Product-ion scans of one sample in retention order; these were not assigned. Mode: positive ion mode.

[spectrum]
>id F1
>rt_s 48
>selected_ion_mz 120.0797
m/z         norm. int.
-----------------------
100.5195    17
120.0808    100

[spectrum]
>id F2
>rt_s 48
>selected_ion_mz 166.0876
m/z         norm. int.
-----------------------
84.9558     5
104.0588    6
107.0497    7
107.0688    4
120.0798    62
121.0847    9
124.0833    4
125.9872    3
143.9967    3
149.0578    7
162.0059    7
166.0857    100

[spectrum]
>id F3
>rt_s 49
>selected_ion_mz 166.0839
m/z         norm. int.
-----------------------
84.9565     6
104.0562    4
120.0811    90
121.1178    3
142.9911    3
143.9999    9
149.0573    4
166.0868    100

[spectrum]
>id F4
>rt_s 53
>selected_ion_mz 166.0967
m/z         norm. int.
-----------------------
103.0555    12
107.0541    6
120.0799    100
121.0796    5
124.0367    4
125.0902    5
131.0499    19
143.9964    9
146.1573    5
149.0554    5

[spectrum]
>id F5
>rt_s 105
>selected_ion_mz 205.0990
m/z         norm. int.
-----------------------
132.0846    4
144.0479    3
144.0769    5
146.0619    5
158.9972    6
159.0897    13
161.0936    4
186.9455    2
188.0705    100
189.0698    7
205.0995    24

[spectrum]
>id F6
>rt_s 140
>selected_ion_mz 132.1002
m/z         norm. int.
-----------------------
86.0936     52
121.9776    17
132.1034    100

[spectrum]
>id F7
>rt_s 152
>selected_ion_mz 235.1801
m/z         norm. int.
-----------------------
86.0977     16
87.0979     2
99.9831     2
125.0338    2
141.0011    1
165.0842    1
179.0337    1
192.9456    2
210.9475    2
218.0843    2
230.0049    2
235.1830    100

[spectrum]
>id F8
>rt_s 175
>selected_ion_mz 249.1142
m/z         norm. int.
-----------------------
131.0868    48
157.0544    63
159.0767    100
166.0930    41
167.1147    61
168.0591    66
191.1095    44
203.1420    60
207.1129    61
246.0177    39

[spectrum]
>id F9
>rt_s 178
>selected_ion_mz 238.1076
m/z         norm. int.
-----------------------
120.0771    52
132.1353    8
166.0822    33
167.0875    17
192.1016    100
193.0984    31
198.9828    24
238.1107    66

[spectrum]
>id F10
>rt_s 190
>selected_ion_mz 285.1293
m/z         norm. int.
-----------------------
149.1352    11
165.0875    23
191.1466    10
193.1565    14
283.1128    14
285.1317    100

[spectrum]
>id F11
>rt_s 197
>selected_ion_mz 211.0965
m/z         norm. int.
-----------------------
83.0207     14
97.9883     15
131.0507    17
141.0632    19
146.0344    22
149.0551    19
185.0325    13
211.0929    100

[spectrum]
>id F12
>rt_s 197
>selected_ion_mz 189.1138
m/z         norm. int.
-----------------------
97.0097     14
125.0911    13
167.9699    8
171.1021    20
189.1116    100

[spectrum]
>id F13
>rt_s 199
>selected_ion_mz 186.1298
m/z         norm. int.
-----------------------
95.0196     10
125.0681    19
127.0924    20
145.1001    7
163.0117    14
163.1151    48
176.9927    11
181.1273    18
182.1322    16
186.1308    100

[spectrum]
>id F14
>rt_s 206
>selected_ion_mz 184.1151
m/z         norm. int.
-----------------------
77.0086     20
97.9701     41
113.0270    24
125.0586    14
131.9784    5
138.1020    10
145.9755    3
156.1348    17
158.9850    9
161.0986    100
162.1037    9
163.0905    15
163.1120    26
165.0936    13
179.0910    9
179.1038    9
179.9801    8
180.1095    13
184.1139    93

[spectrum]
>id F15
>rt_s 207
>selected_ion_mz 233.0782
m/z         norm. int.
-----------------------
173.0827    100

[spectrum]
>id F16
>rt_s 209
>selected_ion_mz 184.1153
m/z         norm. int.
-----------------------
79.0179     12
111.0803    16
142.9589    17
144.0924    14
145.1030    29
156.1416    14
161.0978    85
161.8362    4
161.9485    21
162.1005    9
163.1144    23
177.9740    18
178.9940    15
179.1026    19
180.0207    17
181.1235    7
184.1175    100

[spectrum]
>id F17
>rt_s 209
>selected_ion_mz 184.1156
m/z         norm. int.
-----------------------
78.0064     13
95.0146     10
123.0660    5
139.1201    13
157.1186    13
159.9745    13
161.1011    49
179.1028    10
184.1135    100

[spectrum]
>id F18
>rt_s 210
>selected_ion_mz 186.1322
m/z         norm. int.
-----------------------
79.0212     3
96.9954     7
122.1074    7
126.0595    8
127.0916    6
130.0827    4
145.1156    9
163.1136    49
164.1119    10
167.1009    9
181.1275    18
181.7903    3
181.9828    4
186.1289    100

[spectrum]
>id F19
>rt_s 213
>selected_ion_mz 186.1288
m/z         norm. int.
-----------------------
99.0641     21
125.0603    17
127.0889    20
135.0822    16
148.9631    21
163.1166    100
164.1196    12
165.1149    20
181.1260    33
182.1238    15
186.1315    83

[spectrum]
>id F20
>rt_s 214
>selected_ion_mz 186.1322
m/z         norm. int.
-----------------------
84.9323     8
89.0416     6
95.0184     8
115.9989    3
145.1068    8
146.1035    8
163.1147    100
164.1177    8
169.9886    5
181.1250    64

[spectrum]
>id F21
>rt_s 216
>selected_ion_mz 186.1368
m/z         norm. int.
-----------------------
79.0210     13
107.0518    16
126.0635    12
127.0900    11
145.1032    8
163.1117    100
164.1162    25
167.1058    11
181.1243    47

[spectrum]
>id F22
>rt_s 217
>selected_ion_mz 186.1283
m/z         norm. int.
-----------------------
103.0564    7
145.1055    19
161.0948    6
163.1144    100
164.1194    20
165.1063    5
177.0222    8
181.0136    10
181.0974    6
181.1276    25
182.1307    10
186.1305    65

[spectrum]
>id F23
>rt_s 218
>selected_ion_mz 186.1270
m/z         norm. int.
-----------------------
84.9585     6
127.0946    13
128.0925    7
145.1038    7
146.9579    9
163.1171    100
164.1136    28
167.1031    6
181.1254    18
186.1292    51

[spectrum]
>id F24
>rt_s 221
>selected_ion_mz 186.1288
m/z         norm. int.
-----------------------
79.0212     17
127.1156    5
145.1037    12
154.0640    9
163.1136    91
164.1185    26
165.0765    4
167.1075    8
181.1256    21
181.9514    7
186.1296    100

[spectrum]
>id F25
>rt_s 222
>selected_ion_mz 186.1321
m/z         norm. int.
-----------------------
75.0287     11
89.0393     10
107.0477    10
124.0939    14
127.0916    7
128.9439    7
135.0792    6
145.1047    28
146.1047    10
163.1133    97
164.1201    16
168.9865    9
181.1238    60
186.1299    100

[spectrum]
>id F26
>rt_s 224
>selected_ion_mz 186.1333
m/z         norm. int.
-----------------------
79.0177     6
99.0609     7
103.0563    8
124.0839    5
145.1035    8
162.0046    6
163.0726    7
163.1144    85
164.1172    21
178.0200    6
181.1231    23
181.9482    17
182.1263    6
186.1296    100

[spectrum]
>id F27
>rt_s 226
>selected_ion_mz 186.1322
m/z         norm. int.
-----------------------
93.0359     6
103.0536    4
107.0550    5
114.9719    4
127.0911    7
134.9917    6
135.0828    5
142.9596    3
145.1028    12
146.0998    5
147.1066    5
149.1297    4
163.1140    100
164.1126    8
181.1232    52
186.1303    84

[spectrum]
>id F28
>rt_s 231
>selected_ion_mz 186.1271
m/z         norm. int.
-----------------------
75.0246     8
99.0576     6
100.9350    10
101.9390    6
127.0940    23
135.9553    9
139.9624    7
145.1031    8
163.1147    100
164.1172    5
181.1255    51
181.9483    8

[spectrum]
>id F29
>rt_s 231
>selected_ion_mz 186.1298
m/z         norm. int.
-----------------------
97.0987     5
97.9885     3
107.0554    4
119.9635    3
127.0928    12
145.1021    7
146.1070    6
161.0943    2
163.1134    100
164.1239    9
181.1239    39
186.1313    93

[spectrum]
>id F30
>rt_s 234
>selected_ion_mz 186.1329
m/z         norm. int.
-----------------------
79.0202     13
89.0411     8
121.0692    9
127.0927    13
132.0885    5
145.1036    31
145.1694    10
159.0460    9
162.9033    5
163.1137    88
164.1198    21
181.0253    9
181.1253    53
182.1351    7
186.1302    100

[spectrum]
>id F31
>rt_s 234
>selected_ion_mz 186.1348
m/z         norm. int.
-----------------------
77.0114     7
99.0640     9
99.1306     2
121.0681    9
127.0926    6
144.9966    10
145.1070    17
151.0736    12
153.0939    4
163.1169    100
181.1234    35
182.1289    7
186.1322    98

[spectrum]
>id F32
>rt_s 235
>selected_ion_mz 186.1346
m/z         norm. int.
-----------------------
95.0160     5
99.0658     8
127.0937    5
133.0993    4
145.1064    9
157.9985    4
163.1139    100
164.1162    3
175.0498    6
181.1259    28
181.9532    3
186.1310    67

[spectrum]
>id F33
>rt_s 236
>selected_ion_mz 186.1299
m/z         norm. int.
-----------------------
75.0262     11
99.0640     8
109.0691    8
118.9712    7
127.0938    21
135.9321    7
137.0738    8
145.1053    8
147.1149    8
163.1132    96
164.1204    41
167.1979    2
177.0145    7
181.1240    37
186.1288    100

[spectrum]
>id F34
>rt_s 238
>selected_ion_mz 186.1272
m/z         norm. int.
-----------------------
99.0579     4
103.0585    4
107.0499    5
127.0938    8
128.0966    3
145.1025    18
162.0980    3
163.1146    100
164.1117    8
181.1259    27

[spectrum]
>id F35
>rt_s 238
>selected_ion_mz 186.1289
m/z         norm. int.
-----------------------
93.0384     5
97.1034     5
127.0924    4
142.9692    5
145.1032    7
163.1156    100
181.1272    52
182.1267    4
186.1304    60

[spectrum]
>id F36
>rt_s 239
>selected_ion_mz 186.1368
m/z         norm. int.
-----------------------
77.0056     8
83.0877     5
89.0406     5
107.0529    7
111.0497    4
127.0914    3
145.1061    19
146.1038    5
161.0888    3
162.0186    4
163.1142    100
164.1091    3
170.0560    4
181.1258    42
181.9427    5
182.1210    3

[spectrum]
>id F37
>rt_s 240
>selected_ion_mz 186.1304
m/z         norm. int.
-----------------------
75.0249     5
77.0081     4
88.0252     5
95.0165     5
95.0838     6
103.0629    11
121.0669    7
127.0929    12
145.1027    30
163.1140    100
164.1131    5
181.0050    6
181.1254    31
181.9514    6
182.1347    5
186.1298    98

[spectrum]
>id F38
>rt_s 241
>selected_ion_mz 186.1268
m/z         norm. int.
-----------------------
103.0596    3
127.0898    8
145.0955    3
146.1017    4
161.0974    3
161.9713    4
163.1145    100
164.1073    3
164.1262    4
181.1239    49
182.1246    7
186.1303    71

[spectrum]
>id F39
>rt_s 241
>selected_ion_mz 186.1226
m/z         norm. int.
-----------------------
75.0262     4
94.0338     5
102.9721    7
107.0906    5
127.0989    15
144.0587    5
145.1046    23
162.0008    9
163.1158    100
164.0940    6
164.1169    12
165.0583    4
177.1264    7
180.0180    4
180.8544    5
181.1260    44
182.1289    8

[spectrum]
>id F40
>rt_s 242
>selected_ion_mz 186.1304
m/z         norm. int.
-----------------------
93.0386     6
99.0603     2
114.9716    5
115.0586    5
121.0687    5
127.0909    11
129.0966    2
135.0771    5
145.1034    29
153.9560    4
162.8510    3
163.1158    96
164.1179    26
167.1066    4
175.0259    7
177.0209    6
181.1241    68
182.1259    4
183.1275    3
183.8224    3
186.1313    100

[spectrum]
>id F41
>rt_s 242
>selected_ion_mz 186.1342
m/z         norm. int.
-----------------------
75.0235     3
83.0852     5
84.9552     3
87.0262     2
99.0619     4
117.0711    4
125.0690    4
141.1283    3
145.1031    4
146.1092    4
163.1142    100
164.1169    11
168.1189    4
181.1241    31
182.1243    4
183.1381    3

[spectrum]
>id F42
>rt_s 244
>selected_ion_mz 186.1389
m/z         norm. int.
-----------------------
90.0434     5
97.0296     4
99.0612     4
109.0691    4
114.9700    4
121.0694    4
121.0970    4
127.0915    14
145.1082    10
162.1048    3
163.1137    100
164.1200    13
165.0258    3
165.1151    7
167.1102    3
181.1257    35
182.1254    8

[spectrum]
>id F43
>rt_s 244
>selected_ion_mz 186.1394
m/z         norm. int.
-----------------------
89.0440     4
97.0443     4
98.9837     3
99.0643     3
107.0543    3
127.0892    10
128.0962    3
130.9695    4
145.1021    9
146.1059    9
163.1147    100
164.1173    12
165.0112    4
168.0995    4
181.0121    2
181.1262    29

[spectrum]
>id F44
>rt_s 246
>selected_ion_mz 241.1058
m/z         norm. int.
-----------------------
193.9286    12
223.1390    13
241.1064    100

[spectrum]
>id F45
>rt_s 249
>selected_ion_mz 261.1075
m/z         norm. int.
-----------------------
99.0437     61
125.0673    39
192.9981    60
194.9956    100
204.0167    65
211.0107    14
217.0870    75

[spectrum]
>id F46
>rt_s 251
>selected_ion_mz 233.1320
m/z         norm. int.
-----------------------
91.0549     48
152.0653    55
156.0856    83
203.0328    28
209.9825    32
210.9543    62
218.1061    100

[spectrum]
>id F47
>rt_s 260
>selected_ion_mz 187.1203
m/z         norm. int.
-----------------------
158.1430    18
162.9112    9
163.1157    98
181.1269    13
187.1179    100

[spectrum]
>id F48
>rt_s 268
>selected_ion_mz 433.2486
m/z         norm. int.
-----------------------
171.1024    11
173.0278    14
187.0826    10
227.1273    100
228.1259    8
245.1363    60
246.1517    9
246.8885    3
277.1323    8
293.2163    10
345.1533    10
348.9544    7
397.2132    23
400.2367    9
415.2311    48
416.2278    7
431.1382    8
431.2150    8

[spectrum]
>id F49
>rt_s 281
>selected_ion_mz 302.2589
m/z         norm. int.
-----------------------
93.0678     7
95.0808     8
123.1117    8
183.1730    21
215.0145    6
235.2319    8
236.2374    7
237.0216    7
237.2461    6
242.9367    7
243.0947    3
243.1172    7
248.2389    6
259.1048    8
264.2342    19
266.2478    100
267.2532    27
275.2500    13
283.1500    6
284.2590    21
285.2637    10

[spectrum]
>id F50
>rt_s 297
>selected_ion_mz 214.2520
m/z         norm. int.
-----------------------
213.1118    25
214.2216    7
214.2551    100

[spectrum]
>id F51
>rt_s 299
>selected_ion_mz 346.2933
m/z         norm. int.
-----------------------
183.9749    7
227.2036    48
228.2027    32
263.0790    8
265.2211    8
273.9471    6
280.2913    6
285.1439    6
305.2424    5
324.0076    7
329.0037    5
341.3706    6
346.2917    100

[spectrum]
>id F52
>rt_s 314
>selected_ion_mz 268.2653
m/z         norm. int.
-----------------------
121.0961    66
215.1514    56
238.2522    100
244.9847    90
250.2516    84

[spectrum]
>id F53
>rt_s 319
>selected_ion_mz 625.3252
m/z         norm. int.
-----------------------
175.1324    4
211.0961    4
227.9296    6
245.9333    8
246.9241    6
254.9288    6
267.9406    7
270.9251    5
287.9546    7
289.9416    6
309.9462    6
329.9478    4
331.9672    5
393.9692    8
437.2097    14
457.9823    7
476.0010    5
540.0168    7
558.0179    7
622.0294    100
623.0375    48
625.3242    39

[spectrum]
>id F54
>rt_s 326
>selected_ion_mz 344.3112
m/z         norm. int.
-----------------------
95.0862     6
125.1172    7
127.0752    5
136.9207    6
171.1127    5
225.2229    6
242.2384    5
243.2356    6
276.2834    6
277.2801    6
278.2864    11
289.2756    6
291.2746    8
292.2633    5
306.2772    7
308.2966    100
309.2949    26
311.2164    5
326.3068    8
341.1318    11
342.2645    6
344.3160    34

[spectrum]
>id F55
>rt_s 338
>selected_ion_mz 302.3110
m/z         norm. int.
-----------------------
123.0767    35
171.1026    31
254.2819    20
266.2975    26
268.1626    20
283.2957    27
284.2985    100
285.2992    22
286.3001    21

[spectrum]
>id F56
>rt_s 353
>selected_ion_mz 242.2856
m/z         norm. int.
-----------------------
109.0986    100
227.1194    88

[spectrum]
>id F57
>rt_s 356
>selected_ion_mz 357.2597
m/z         norm. int.
-----------------------
85.0974     35
107.0696    100
108.0695    25
133.1035    7
152.0059    24
161.1003    35
220.1064    12
253.0028    20
257.7629    11
282.2543    31
295.1199    22
306.2489    13
340.2538    37
355.3082    26

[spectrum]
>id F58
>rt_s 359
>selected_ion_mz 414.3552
m/z         norm. int.
-----------------------
102.0864    6
213.1973    7
265.2690    6
269.1462    3
281.2510    5
282.2578    5
283.1959    2
292.1266    3
293.1777    3
295.2645    100
296.2387    4
296.2676    26
297.2767    5
319.2789    17
354.2281    6
369.1716    5
384.3367    3
387.2063    6
395.1790    5
404.9999    4

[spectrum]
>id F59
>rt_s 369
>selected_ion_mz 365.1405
m/z         norm. int.
-----------------------
109.0958    3
173.1180    10
215.1239    8
301.1803    10
318.1314    8
356.2245    8
363.2487    9
365.1353    100

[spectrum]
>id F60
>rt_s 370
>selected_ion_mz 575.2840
m/z         norm. int.
-----------------------
111.0801    8
149.0215    5
167.0699    10
213.1526    8
240.2354    6
245.1328    8
256.9715    7
283.1838    8
309.2776    6
335.2005    9
337.1994    6
376.1929    9
386.2388    6
403.1669    6
455.3302    10
456.3453    6
481.2888    5
495.3305    6
495.3897    18
497.3336    5
572.3282    5
575.2819    100

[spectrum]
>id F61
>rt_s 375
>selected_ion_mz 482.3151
m/z         norm. int.
-----------------------
133.0869    3
164.1288    2
192.0743    2
244.0853    4
245.0922    3
283.2641    100
284.2674    23
285.2690    7
322.2494    2
331.1819    2
402.3600    4
403.3568    4
413.2682    3
482.3159    76

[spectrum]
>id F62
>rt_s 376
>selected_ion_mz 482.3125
m/z         norm. int.
-----------------------
139.1130    2
153.0867    2
164.1256    4
165.1241    2
200.0612    4
208.9225    2
220.1553    2
244.0879    4
283.2654    86
284.2666    24
285.2629    2
302.0817    2
309.2814    2
311.2554    2
402.3506    4
482.3140    100

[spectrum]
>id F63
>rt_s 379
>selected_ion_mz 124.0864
m/z         norm. int.
-----------------------
123.0979    9
124.0350    20
124.0864    100
124.2255    2

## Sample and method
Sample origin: Homo sapiens
MS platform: maXis
Preparation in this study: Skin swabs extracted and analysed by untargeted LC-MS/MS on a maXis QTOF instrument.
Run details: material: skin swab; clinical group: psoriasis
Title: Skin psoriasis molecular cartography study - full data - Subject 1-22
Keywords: Skin, Psoriasis
